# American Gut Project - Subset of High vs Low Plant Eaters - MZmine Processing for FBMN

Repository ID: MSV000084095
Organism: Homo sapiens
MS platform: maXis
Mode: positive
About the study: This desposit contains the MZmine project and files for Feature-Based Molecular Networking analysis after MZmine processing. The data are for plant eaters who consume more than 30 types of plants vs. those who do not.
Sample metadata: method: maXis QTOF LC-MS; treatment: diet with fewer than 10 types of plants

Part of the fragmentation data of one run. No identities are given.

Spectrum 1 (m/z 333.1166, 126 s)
333.1169 = 100; 328.8378 = 1; 327.0638 = 1; 312.1477 = 1; 306.8519 = 1;
299.0749 = 1; 291.1198 = 1; 288.9846 = 1; 276.1115 = 2; 275.1717 = 1;
275.1113 = 11; 273.0598 = 1; 269.0453 = 1; 251.0905 = 1; 238.0570 = 1;
234.0923 = 1; 217.0993 = 1; 195.0620 = 1; 181.0363 = 2; 163.0267 = 1;
149.0238 = 1; 84.9600 = 1

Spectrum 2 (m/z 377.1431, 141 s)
377.1425 = 100; 375.1635 = 1; 355.1920 = 2; 320.1420 = 2; 319.8619 = 1;
319.1392 = 20; 313.0068 = 1; 261.1299 = 5; 243.1167 = 1; 239.0865 = 1;
229.1364 = 1; 221.0695 = 1; 212.0391 = 1; 210.1272 = 1; 207.0573 = 1;
193.0651 = 1; 189.0036 = 1; 186.1111 = 1; 183.9681 = 1; 175.0278 = 1;
149.1140 = 1; 139.0383 = 1

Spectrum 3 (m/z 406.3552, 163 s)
404.3231 = 3; 403.8145 = 5; 199.1772 = 3; 178.1613 = 3; 177.1588 = 38;
166.1334 = 6; 164.1440 = 3; 155.1403 = 17; 146.1337 = 6; 144.1157 = 5;
134.1261 = 4; 133.1206 = 83; 124.1132 = 22; 117.1227 = 4; 111.1034 = 8;
107.0984 = 6; 103.0646 = 5; 102.0945 = 25; 90.0857 = 4; 89.0826 = 100;
87.0664 = 11; 80.0750 = 23

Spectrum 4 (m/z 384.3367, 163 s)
347.2730 = 6; 329.2579 = 5; 327.2811 = 7; 301.2627 = 10; 283.2460 = 14;
273.2564 = 8; 205.1931 = 6; 177.1585 = 25; 175.1434 = 10; 163.1870 = 6;
156.1766 = 5; 146.1341 = 8; 134.1233 = 7; 133.1205 = 100; 124.1117 = 18;
117.1233 = 5; 103.0625 = 6; 102.0944 = 13; 90.0865 = 8; 89.0821 = 85;
87.0658 = 22; 80.0764 = 18

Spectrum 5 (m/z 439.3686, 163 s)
437.3498 = 36; 283.2475 = 6; 221.1972 = 12; 210.1742 = 4; 188.1540 = 10;
178.1635 = 6; 177.1582 = 31; 175.1445 = 5; 168.1509 = 3; 166.1326 = 8;
155.1417 = 9; 144.1144 = 26; 134.1234 = 5; 133.1205 = 60; 131.1039 = 6;
124.1127 = 8; 102.0938 = 8; 91.0972 = 2; 90.0865 = 5; 89.0825 = 100;
87.0665 = 11; 80.0753 = 11

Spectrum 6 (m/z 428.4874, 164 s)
426.4555 = 3; 425.9455 = 5; 283.3227 = 5; 221.2543 = 5; 188.2035 = 4;
177.2050 = 29; 166.1749 = 5; 155.1793 = 22; 146.1711 = 9; 144.1528 = 4;
134.1591 = 5; 133.1557 = 91; 131.1389 = 4; 124.1448 = 16; 111.1324 = 5;
107.1285 = 3; 103.0919 = 4; 102.1208 = 25; 90.1108 = 5; 89.1059 = 100;
87.0891 = 14; 80.0968 = 19

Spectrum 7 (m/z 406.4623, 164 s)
404.4505 = 13; 403.9280 = 7; 344.4038 = 22; 221.2480 = 5; 178.2035 = 5;
177.2087 = 14; 166.1795 = 7; 165.1487 = 5; 155.1804 = 10; 146.1719 = 11;
144.1536 = 8; 142.1690 = 6; 137.1336 = 9; 133.1557 = 81; 131.1324 = 7;
124.1458 = 23; 111.1325 = 7; 107.1237 = 7; 102.1206 = 24; 90.1110 = 8;
89.1067 = 100; 80.0947 = 15

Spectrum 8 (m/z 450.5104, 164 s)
447.9689 = 10; 430.4822 = 6; 233.2000 = 4; 221.2584 = 6; 210.2264 = 4;
188.2025 = 8; 177.2049 = 30; 166.1765 = 6; 155.1811 = 16; 150.1354 = 3;
146.1689 = 8; 144.1535 = 8; 134.1599 = 7; 133.1559 = 63; 131.1371 = 6;
124.1463 = 20; 117.1512 = 3; 107.1271 = 4; 102.1216 = 12; 89.1060 = 100;
87.0892 = 12; 80.0949 = 13

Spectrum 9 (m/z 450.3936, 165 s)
447.8578 = 5; 447.3585 = 6; 430.3764 = 8; 412.3612 = 8; 384.3589 = 4;
265.2336 = 5; 177.1585 = 35; 173.1282 = 4; 166.1369 = 5; 164.1492 = 7;
155.1403 = 13; 146.1356 = 13; 133.1209 = 76; 131.1033 = 4; 124.1140 = 12;
117.1214 = 4; 111.1001 = 7; 107.1011 = 4; 102.0941 = 22; 89.0830 = 100;
87.0655 = 14; 80.0754 = 11

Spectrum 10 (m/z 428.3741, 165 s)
426.3412 = 8; 426.3063 = 6; 221.1969 = 7; 199.1839 = 7; 185.1853 = 6;
178.1636 = 7; 177.1600 = 37; 176.1488 = 6; 175.1414 = 9; 166.1319 = 6;
155.1404 = 17; 146.1315 = 15; 143.1315 = 5; 134.1252 = 14; 133.1205 = 86;
124.1151 = 27; 103.0648 = 12; 102.0933 = 23; 90.0858 = 6; 89.0827 = 100;
87.0681 = 11; 80.0766 = 9

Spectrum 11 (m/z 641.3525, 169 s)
322.1828 = 17; 321.1803 = 100; 320.1682 = 4; 319.1649 = 17; 303.1677 = 16;
293.1815 = 6; 275.1775 = 5; 261.1571 = 5; 233.1650 = 3; 196.0958 = 14;
194.0815 = 5; 179.0911 = 3; 178.0859 = 14; 168.1018 = 26; 166.0864 = 8;
150.0907 = 17; 148.0750 = 7; 136.0755 = 8; 133.0853 = 4; 126.0902 = 7;
108.0807 = 4; 83.0852 = 3

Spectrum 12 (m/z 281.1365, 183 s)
281.1380 = 100; 252.1268 = 25; 252.0871 = 16; 247.2434 = 16; 241.1448 = 23;
231.1144 = 20; 221.1143 = 96; 221.0729 = 15; 221.0261 = 17; 219.1344 = 13;
219.0551 = 14; 211.9367 = 12; 199.1673 = 11; 196.1648 = 16; 195.1057 = 14;
186.0657 = 10; 147.0080 = 12; 139.1110 = 11; 139.0768 = 16; 137.1288 = 19;
123.1156 = 13; 107.0675 = 21

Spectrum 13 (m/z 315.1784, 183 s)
313.2063 = 59; 313.1548 = 43; 292.1528 = 40; 289.1569 = 100; 271.1426 = 33;
257.1377 = 61; 229.1359 = 89; 225.1267 = 31; 215.1199 = 36; 207.1564 = 33;
207.0888 = 42; 199.0859 = 54; 184.1118 = 31; 183.0962 = 58; 182.1026 = 35;
171.0889 = 53; 169.0728 = 50; 141.0763 = 33; 124.8564 = 32; 123.0459 = 40;
102.0894 = 48; 79.0514 = 38

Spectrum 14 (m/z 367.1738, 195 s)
367.1749 = 100; 365.1794 = 8; 356.0915 = 3; 326.3463 = 3; 309.1698 = 8;
308.1633 = 4; 307.1510 = 44; 305.1449 = 5; 305.0634 = 4; 297.1335 = 4;
247.1346 = 28; 225.1420 = 5; 199.1781 = 3; 197.0722 = 4; 183.0617 = 4;
163.1128 = 8; 143.1092 = 4; 129.0920 = 4; 123.1182 = 3; 101.0585 = 3;
89.0611 = 3; 79.0528 = 4

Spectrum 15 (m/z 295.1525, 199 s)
295.1536 = 100; 293.1698 = 13; 293.1287 = 4; 276.2204 = 9; 271.1540 = 12;
261.1816 = 9; 241.0656 = 9; 237.1463 = 8; 235.1598 = 7; 235.1333 = 18;
233.2312 = 7; 231.1084 = 12; 213.1923 = 5; 177.1286 = 42; 171.1429 = 7;
159.1121 = 9; 153.1273 = 10; 133.1037 = 15; 132.0902 = 7; 127.0372 = 4;
105.0462 = 10; 92.1100 = 14

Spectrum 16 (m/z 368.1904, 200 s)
366.2001 = 41; 353.2487 = 42; 349.2666 = 89; 323.2081 = 42; 322.1872 = 95;
310.1638 = 41; 309.3272 = 45; 309.1772 = 78; 308.1639 = 76; 225.1503 = 96;
224.0726 = 58; 175.1533 = 54; 165.0394 = 48; 159.0386 = 53; 152.1505 = 67;
145.1044 = 100; 132.0155 = 72; 122.9974 = 38; 121.0987 = 39; 100.0835 = 44;
93.0721 = 86; 91.0515 = 52

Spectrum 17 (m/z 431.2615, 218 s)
431.2617 = 100; 429.3823 = 1; 429.2841 = 3; 429.2474 = 1; 297.1328 = 2;
287.1453 = 1; 171.1388 = 1; 134.0692 = 1; 133.0648 = 10

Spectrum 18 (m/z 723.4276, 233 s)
723.4254 = 5; 721.4301 = 11; 665.3464 = 4; 664.3034 = 4; 605.3092 = 5;
543.2607 = 4; 429.2562 = 5; 423.1646 = 5; 421.2151 = 4; 414.2668 = 13;
413.2650 = 28; 412.2521 = 20; 411.2506 = 100; 407.2062 = 7; 390.2777 = 5;
373.2781 = 4; 326.2551 = 5; 223.1483 = 6; 218.0607 = 4; 185.1324 = 5;
158.1074 = 6; 119.0839 = 5

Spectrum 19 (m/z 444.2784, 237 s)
444.2812 = 100; 419.1772 = 4; 415.2881 = 3; 345.2284 = 4; 344.2414 = 7;
284.1786 = 3; 283.1761 = 3; 194.0656 = 4; 190.0973 = 5; 171.0373 = 3;
168.0319 = 70; 166.0473 = 4; 159.1089 = 3; 152.0419 = 3; 147.1166 = 5;
145.0991 = 5; 134.0938 = 5; 124.0084 = 3; 120.0114 = 3; 102.0669 = 4;
95.0877 = 6; 81.0709 = 5

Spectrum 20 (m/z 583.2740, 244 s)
583.2716 = 100; 581.2938 = 69; 580.2800 = 2; 523.2530 = 10; 521.2775 = 7;
461.2541 = 3; 403.2066 = 4; 402.2393 = 2; 401.2322 = 4; 343.1885 = 3;
342.2042 = 2; 201.1615 = 3; 171.1374 = 7; 145.1020 = 3; 133.1016 = 2;
131.0843 = 3; 119.0841 = 3; 117.0691 = 3; 109.1006 = 3; 93.0691 = 3;
89.0602 = 3; 81.0694 = 2

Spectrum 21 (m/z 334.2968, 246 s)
334.2971 = 100; 316.2910 = 6; 288.2833 = 4; 287.2767 = 5; 286.2766 = 18;
251.2122 = 4; 243.2444 = 7; 242.2495 = 13; 227.2155 = 5; 211.2377 = 6;
211.1468 = 4; 186.0956 = 4; 161.1360 = 5; 158.1126 = 4; 150.0941 = 4;
149.0665 = 6; 137.0931 = 6; 133.0939 = 6; 130.0883 = 6; 100.0723 = 4;
88.0753 = 20; 81.0718 = 6

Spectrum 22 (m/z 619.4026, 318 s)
619.4014 = 100; 617.3845 = 26; 616.4521 = 1; 562.3955 = 1; 561.3982 = 10;
451.2285 = 1; 419.2194 = 1; 407.2030 = 1; 323.2559 = 6; 321.2384 = 1;
283.2451 = 1; 149.1314 = 1; 144.0834 = 1; 135.0838 = 1; 134.0900 = 1;
133.0883 = 1; 131.0852 = 1; 121.0658 = 1; 109.1011 = 1; 90.0606 = 1;
89.0602 = 1; 87.0432 = 1

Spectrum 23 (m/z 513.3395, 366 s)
513.3382 = 100; 511.3763 = 1; 511.3338 = 1; 439.2842 = 1; 438.2816 = 2;
382.2184 = 2; 369.2259 = 1; 315.2674 = 1; 297.2599 = 1; 291.0979 = 1;
255.2361 = 1; 239.1474 = 1; 238.1372 = 1; 235.1652 = 1; 228.2022 = 1;
200.1249 = 1; 199.1649 = 1; 184.1116 = 1; 133.0929 = 1; 121.0991 = 1;
100.1097 = 1; 89.0600 = 1

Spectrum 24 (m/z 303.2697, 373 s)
303.2703 = 53; 285.2573 = 13; 159.1176 = 13; 135.1178 = 21; 133.1011 = 18;
131.0855 = 16; 123.0802 = 16; 121.1008 = 23; 121.0652 = 15; 119.0853 = 20;
109.1014 = 17; 107.0858 = 20; 105.0698 = 13; 97.1010 = 22; 95.0858 = 36;
95.0487 = 14; 93.0699 = 20; 91.0537 = 24; 83.0856 = 36; 81.0701 = 28;
81.0334 = 100; 79.0545 = 19

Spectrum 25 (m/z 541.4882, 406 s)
541.4874 = 100; 539.4697 = 1; 539.4067 = 3; 538.4060 = 14; 510.4128 = 1;
509.3622 = 1; 450.3289 = 2; 438.3667 = 1; 436.3174 = 1; 422.3312 = 1;
421.3195 = 1; 408.3071 = 2; 407.3050 = 1; 361.3930 = 1; 283.3262 = 3;
265.3048 = 1; 171.1724 = 1; 133.1145 = 2; 109.1240 = 1; 97.1220 = 1;
95.1062 = 1; 89.0794 = 1

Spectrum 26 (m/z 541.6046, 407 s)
541.6044 = 100; 539.5818 = 2; 539.5239 = 4; 539.4807 = 2; 538.5215 = 13;
510.5168 = 2; 450.4298 = 3; 438.4633 = 1; 437.4487 = 1; 436.4134 = 2;
422.4204 = 2; 421.4214 = 1; 408.3994 = 2; 407.3950 = 1; 406.3806 = 1;
392.3669 = 1; 377.3373 = 1; 208.2238 = 1; 133.1420 = 3; 95.1261 = 2;
89.0970 = 1; 81.1053 = 1

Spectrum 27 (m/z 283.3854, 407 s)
235.9805 = 15; 168.2157 = 18; 167.2153 = 14; 153.1956 = 52; 149.1956 = 30;
135.1750 = 100; 123.1665 = 35; 121.1519 = 54; 119.1364 = 13; 111.1283 = 68;
109.1499 = 23; 107.1311 = 37; 105.0903 = 13; 101.1052 = 17; 97.1070 = 20;
95.1250 = 61; 94.1116 = 18; 93.1094 = 47; 89.0983 = 34; 88.1130 = 20;
87.0328 = 17; 81.1036 = 27

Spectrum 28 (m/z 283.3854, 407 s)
199.2553 = 22; 171.2157 = 29; 167.2148 = 25; 157.1908 = 32; 153.1920 = 55;
149.1948 = 66; 139.1708 = 65; 135.1735 = 96; 129.1481 = 20; 126.1537 = 28;
125.1484 = 56; 122.1544 = 17; 121.1531 = 64; 111.1280 = 67; 109.1473 = 44;
107.1327 = 27; 97.1060 = 54; 95.1271 = 28; 93.1095 = 53; 83.0830 = 16;
81.1043 = 100; 79.0872 = 23

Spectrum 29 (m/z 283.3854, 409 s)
195.2509 = 49; 181.2347 = 52; 171.2122 = 88; 167.2178 = 60; 157.1929 = 47;
153.1981 = 46; 149.1964 = 80; 147.1768 = 37; 139.1712 = 58; 135.1765 = 93;
125.1497 = 89; 122.1579 = 60; 121.1498 = 67; 115.1270 = 100; 109.1481 = 99;
107.1301 = 84; 102.1368 = 88; 97.1047 = 60; 93.1080 = 60; 86.0969 = 39;
83.0854 = 50; 81.1048 = 68

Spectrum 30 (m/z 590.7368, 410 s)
590.7360 = 9; 588.6702 = 16; 587.6668 = 42; 574.7178 = 3; 573.7202 = 3;
572.7180 = 15; 366.4250 = 12; 354.4060 = 5; 353.4089 = 14; 352.4033 = 100;
348.4049 = 6; 336.3823 = 3; 335.3907 = 7; 334.3862 = 39; 213.2140 = 2;
125.0643 = 2; 124.0586 = 19; 106.0402 = 2; 95.1269 = 5

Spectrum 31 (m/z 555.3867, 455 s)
555.3863 = 100; 553.4127 = 2; 536.4638 = 1; 312.2970 = 1; 311.2975 = 1;
283.1808 = 1; 271.1182 = 1; 227.2013 = 1; 133.0877 = 1; 119.0853 = 1;
89.0590 = 1

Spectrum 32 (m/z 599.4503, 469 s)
599.4504 = 90; 597.4357 = 100

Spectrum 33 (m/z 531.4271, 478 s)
256.2389 = 7; 255.2326 = 51; 228.2070 = 10; 227.2019 = 99; 200.1739 = 6;
199.1700 = 100; 172.1412 = 3; 171.1390 = 41; 143.0171 = 2

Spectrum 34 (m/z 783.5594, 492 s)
783.5605 = 100; 781.6172 = 6; 780.6171 = 5; 779.6091 = 2; 501.3018 = 1;
311.2925 = 3; 310.2850 = 3; 309.2781 = 4; 284.2667 = 1; 283.2639 = 3;
255.2302 = 3; 228.2045 = 6; 227.2011 = 29; 199.1668 = 1; 172.1419 = 2;
171.1381 = 7; 143.1062 = 2; 117.0927 = 1

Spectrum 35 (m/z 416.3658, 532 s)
416.3656 = 75; 205.1236 = 3; 192.1082 = 3; 191.1068 = 13; 177.0916 = 8;
173.0988 = 2; 165.0904 = 3; 162.0688 = 4; 152.0798 = 8; 151.0759 = 100;
150.0687 = 14; 147.0806 = 3; 137.0597 = 4; 135.0820 = 3; 123.0800 = 10;
122.0713 = 7

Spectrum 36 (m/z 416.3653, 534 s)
416.3662 = 93; 414.3759 = 4; 206.1262 = 2; 205.1256 = 5; 192.1131 = 5;
191.1093 = 12; 177.0903 = 10; 177.0240 = 2; 175.1141 = 3; 165.0896 = 4;
163.1154 = 4; 163.0760 = 4; 159.0815 = 3; 152.0804 = 8; 151.0754 = 100;
150.0677 = 17; 149.0964 = 3; 135.0813 = 6; 123.0809 = 7; 122.0720 = 4;
107.0496 = 4; 95.0874 = 5

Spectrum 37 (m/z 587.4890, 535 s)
567.5203 = 3; 566.5200 = 3; 525.5068 = 3; 524.5034 = 7; 283.2648 = 4;
256.2365 = 14; 255.2325 = 98; 252.2678 = 2; 228.2043 = 11; 227.2014 = 100;
199.1691 = 4; 95.0863 = 3

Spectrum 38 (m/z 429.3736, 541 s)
429.3756 = 96; 427.4001 = 17; 411.3626 = 7; 369.3549 = 14; 233.1519 = 4;
219.1398 = 6; 206.1218 = 3; 205.1208 = 9; 191.1073 = 8; 177.0941 = 17;
166.0995 = 4; 165.1628 = 5; 165.0919 = 100; 163.1105 = 11; 149.0965 = 11;
145.1038 = 4; 139.0769 = 5; 137.0950 = 7; 123.0800 = 4; 97.0982 = 4;
83.0853 = 5; 81.0703 = 4

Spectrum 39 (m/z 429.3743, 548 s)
429.3762 = 64; 427.3989 = 7; 345.2830 = 3; 289.2238 = 3; 219.1368 = 7;
206.1279 = 3; 205.1239 = 8; 191.1101 = 9; 187.1109 = 4; 177.0918 = 9;
175.1122 = 4; 166.0951 = 7; 165.0918 = 100; 164.0833 = 12; 163.1104 = 11;
149.0958 = 9; 137.0954 = 11; 136.0878 = 3; 121.0660 = 3; 119.0874 = 2;
99.1163 = 2; 81.0688 = 3

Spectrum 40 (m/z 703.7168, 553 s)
311.3597 = 6; 285.3296 = 3; 284.3253 = 22; 283.3224 = 94; 256.2880 = 9;
255.2849 = 53; 228.2514 = 14; 227.2481 = 100; 199.2110 = 8

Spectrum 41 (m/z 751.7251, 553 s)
751.7244 = 100; 749.7897 = 6; 749.7090 = 1; 749.6583 = 1; 748.7853 = 14;
748.6841 = 1; 309.3398 = 1; 284.3250 = 2; 283.3224 = 7; 256.2916 = 1;
255.2863 = 3; 228.2521 = 3; 227.2481 = 8

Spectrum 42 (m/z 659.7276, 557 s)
311.3845 = 2; 284.3484 = 15; 283.3420 = 100; 257.3138 = 2; 256.3098 = 10;
255.3033 = 83; 229.2682 = 4; 228.2683 = 15; 227.2639 = 99; 199.2251 = 8;
95.1139 = 3

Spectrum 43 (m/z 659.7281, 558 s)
358.3394 = 3; 312.3903 = 2; 311.3795 = 9; 284.3442 = 19; 283.3416 = 94;
256.3065 = 10; 255.3032 = 54; 228.2697 = 9; 227.2635 = 100; 199.2241 = 8

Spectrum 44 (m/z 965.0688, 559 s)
965.0667 = 100; 961.4324 = 4; 960.9792 = 12; 960.9367 = 13; 372.4338 = 3;
327.3823 = 4; 325.3602 = 8; 313.3783 = 4; 312.3817 = 28; 311.3811 = 72;
284.3458 = 12; 283.3429 = 79; 269.1592 = 3; 256.3097 = 4; 255.3024 = 32;
254.2645 = 3; 227.2621 = 27; 196.0324 = 3; 195.2013 = 4; 122.1358 = 3;
117.1239 = 5; 115.1454 = 5

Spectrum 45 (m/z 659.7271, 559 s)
657.6510 = 5; 657.5452 = 5; 449.3467 = 2; 416.4314 = 3; 367.3867 = 3;
359.3513 = 3; 356.3965 = 3; 340.3187 = 3; 311.3786 = 7; 309.3553 = 2;
285.3475 = 4; 284.3449 = 14; 283.3404 = 95; 256.3055 = 9; 255.3031 = 40;
228.2645 = 14; 227.2628 = 100; 221.2312 = 3; 199.2252 = 17; 159.1330 = 3;
134.1452 = 3; 97.1259 = 3

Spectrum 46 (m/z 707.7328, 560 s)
707.7356 = 100; 705.8176 = 1; 705.6825 = 1; 704.7967 = 2; 704.6929 = 5;
549.5953 = 1; 462.3882 = 2; 435.3755 = 2; 331.3444 = 1; 323.2561 = 1;
283.3367 = 3; 258.0267 = 2; 256.3060 = 1; 244.2230 = 1; 228.2602 = 3;
211.2160 = 2; 202.2211 = 2; 150.1655 = 1; 133.1200 = 2; 121.1363 = 2;
107.1144 = 1; 81.0926 = 1

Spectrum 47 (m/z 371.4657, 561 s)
233.2815 = 15; 219.2731 = 13; 205.2502 = 22; 203.2274 = 22; 177.2088 = 23;
165.2095 = 22; 163.1898 = 43; 150.1737 = 24; 149.1735 = 74; 135.1528 = 42;
123.1500 = 45; 121.1328 = 34; 111.1452 = 24; 109.1283 = 45; 107.1108 = 20;
97.1263 = 19; 96.1131 = 19; 95.1111 = 100; 93.0942 = 29; 83.1067 = 32;
81.0897 = 43; 79.0720 = 13

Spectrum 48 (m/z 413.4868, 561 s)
413.4869 = 100; 411.4912 = 19; 395.4710 = 25; 275.3451 = 19; 189.2159 = 4;
187.1968 = 7; 177.2090 = 10; 173.1802 = 18; 163.1498 = 11; 161.1709 = 9;
138.1704 = 7; 135.1506 = 9; 123.1559 = 20; 119.1157 = 22; 109.0920 = 44;
107.1084 = 15; 98.0908 = 14; 97.0904 = 41; 83.1063 = 12

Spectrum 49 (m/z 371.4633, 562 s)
261.3292 = 20; 247.3018 = 32; 231.2708 = 19; 219.2661 = 35; 205.2452 = 33;
203.2315 = 21; 189.2113 = 17; 179.2286 = 20; 177.2104 = 24; 165.2080 = 20;
163.1908 = 59; 149.1730 = 67; 137.1664 = 32; 135.1523 = 44; 125.1648 = 18;
123.1475 = 52; 111.1464 = 35; 109.1287 = 100; 97.1268 = 37; 95.1108 = 85;
83.1062 = 22; 81.0896 = 45

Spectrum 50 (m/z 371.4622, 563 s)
261.3266 = 17; 245.2967 = 18; 233.2855 = 17; 231.2722 = 18; 203.2322 = 19;
179.2263 = 23; 177.2087 = 27; 163.1886 = 29; 161.1763 = 17; 151.1850 = 23;
149.1711 = 66; 137.1670 = 34; 135.1507 = 60; 123.1490 = 60; 121.1310 = 25;
111.1443 = 26; 109.1281 = 100; 97.1245 = 27; 95.1087 = 99; 83.1072 = 49;
81.0907 = 56; 79.0738 = 23

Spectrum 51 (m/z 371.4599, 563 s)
275.3433 = 27; 231.2705 = 26; 208.2670 = 27; 207.2609 = 28; 205.2420 = 38;
203.2302 = 25; 189.2119 = 24; 179.2259 = 25; 177.2098 = 45; 163.1892 = 80;
149.1696 = 53; 137.1658 = 51; 135.1512 = 44; 123.1480 = 82; 121.1313 = 61;
111.1431 = 42; 109.1271 = 100; 97.1262 = 53; 95.1092 = 68; 93.0927 = 28;
83.1063 = 52; 81.0897 = 42

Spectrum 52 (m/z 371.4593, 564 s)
371.4597 = 100; 275.3434 = 15; 261.3217 = 23; 205.2472 = 19; 189.2112 = 10;
179.2249 = 11; 177.2103 = 18; 165.2088 = 25; 163.1884 = 36; 151.1848 = 27;
149.1718 = 38; 138.1711 = 10; 137.1669 = 24; 135.1503 = 35; 125.1626 = 11;
123.1477 = 29; 121.1311 = 25; 111.1439 = 52; 109.1269 = 38; 97.1252 = 21;
95.1091 = 46; 81.0884 = 23

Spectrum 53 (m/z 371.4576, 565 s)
371.4551 = 87; 275.3357 = 17; 259.3096 = 21; 247.2949 = 16; 203.2308 = 19;
165.2064 = 17; 163.1899 = 21; 151.1844 = 37; 149.1702 = 86; 137.1667 = 37;
135.1485 = 68; 123.1493 = 37; 121.1347 = 23; 119.1154 = 21; 109.1270 = 87;
97.1231 = 35; 96.1111 = 12; 95.1080 = 31; 93.0915 = 39; 84.1105 = 13;
83.1087 = 16; 81.0890 = 100

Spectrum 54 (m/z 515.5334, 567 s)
512.5811 = 5; 459.4514 = 3; 329.2913 = 8; 208.2225 = 4; 179.0838 = 4;
161.0642 = 29; 144.0528 = 13; 143.0482 = 100; 115.0452 = 11; 105.0246 = 10;
89.0258 = 45; 87.0426 = 4; 85.1209 = 6

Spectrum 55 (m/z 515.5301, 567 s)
330.2964 = 3; 329.2871 = 11; 179.0777 = 4; 161.0630 = 15; 145.0473 = 3;
144.0515 = 4; 143.0480 = 100; 133.0632 = 2; 115.0454 = 6; 89.0259 = 21

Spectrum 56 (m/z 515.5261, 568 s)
329.2866 = 16; 179.0736 = 2; 161.0612 = 7; 145.0447 = 4; 144.0511 = 5;
143.0477 = 100; 115.0453 = 6; 89.0249 = 22

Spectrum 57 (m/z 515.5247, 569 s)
330.2888 = 2; 329.2875 = 9; 179.0756 = 2; 161.0616 = 14; 145.0437 = 2;
144.0509 = 3; 143.0471 = 100; 116.0494 = 2; 115.0454 = 8; 89.0248 = 19;
85.1185 = 2

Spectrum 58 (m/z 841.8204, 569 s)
841.8195 = 100; 839.8670 = 1; 838.8655 = 1; 837.8518 = 1; 820.2914 = 1;
685.3903 = 1; 313.2267 = 1; 312.3684 = 1; 311.3647 = 1; 284.3312 = 1;
283.3237 = 1; 257.2952 = 1; 256.2890 = 1; 255.2883 = 4; 228.2508 = 1;
227.2449 = 1

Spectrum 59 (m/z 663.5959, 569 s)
663.5922 = 100; 609.5177 = 11; 608.5231 = 26; 607.5179 = 72; 552.4503 = 13;
551.4435 = 36; 497.3746 = 7; 496.3715 = 23; 495.3687 = 87; 472.0421 = 3;
441.3120 = 3; 440.2978 = 16; 439.2970 = 84; 384.2188 = 9; 383.2219 = 41;
328.1511 = 9; 327.1475 = 46; 252.1015 = 4; 251.1018 = 25; 233.0839 = 3;
215.0725 = 3; 147.1475 = 8

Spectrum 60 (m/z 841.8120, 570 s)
841.8115 = 100; 838.8510 = 1; 837.8537 = 2; 641.5963 = 1; 312.3599 = 1;
311.3598 = 2; 284.3290 = 1; 283.3194 = 2; 255.2852 = 3; 228.2530 = 1;
227.2458 = 2

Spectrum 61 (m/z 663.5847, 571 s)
663.5856 = 100; 609.5192 = 7; 608.5153 = 33; 607.5125 = 93; 553.4496 = 2;
552.4400 = 11; 551.4384 = 32; 496.3657 = 18; 495.3634 = 41; 440.2935 = 12;
439.2905 = 43; 384.2188 = 6; 383.2156 = 25; 363.2444 = 4; 328.1469 = 4;
327.1443 = 33; 307.1740 = 2; 251.0977 = 9; 147.1463 = 4

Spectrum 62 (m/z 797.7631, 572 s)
797.7665 = 100; 796.1950 = 1; 795.6724 = 1; 795.2839 = 1; 794.8400 = 1;
793.7881 = 1; 754.2781 = 1; 743.0868 = 1; 616.3143 = 1; 535.4587 = 1;
513.4367 = 1; 312.3626 = 1; 311.3544 = 1; 284.3264 = 3; 283.3173 = 1;
256.2887 = 1; 255.2849 = 2; 228.2352 = 1; 227.2437 = 1; 214.8786 = 1;
121.1151 = 1; 117.1105 = 1

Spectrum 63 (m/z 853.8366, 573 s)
853.8362 = 100; 852.1659 = 1; 851.6874 = 1; 850.8814 = 1; 850.8373 = 1;
849.8777 = 2; 809.5911 = 1; 791.5515 = 1; 778.8225 = 1; 715.4518 = 1;
599.5552 = 1; 598.5149 = 1; 597.5399 = 1; 313.3691 = 1; 312.3533 = 1;
311.3621 = 2; 284.3180 = 1; 283.3202 = 1; 227.2420 = 1; 201.8425 = 1;
188.1535 = 1; 165.1223 = 1
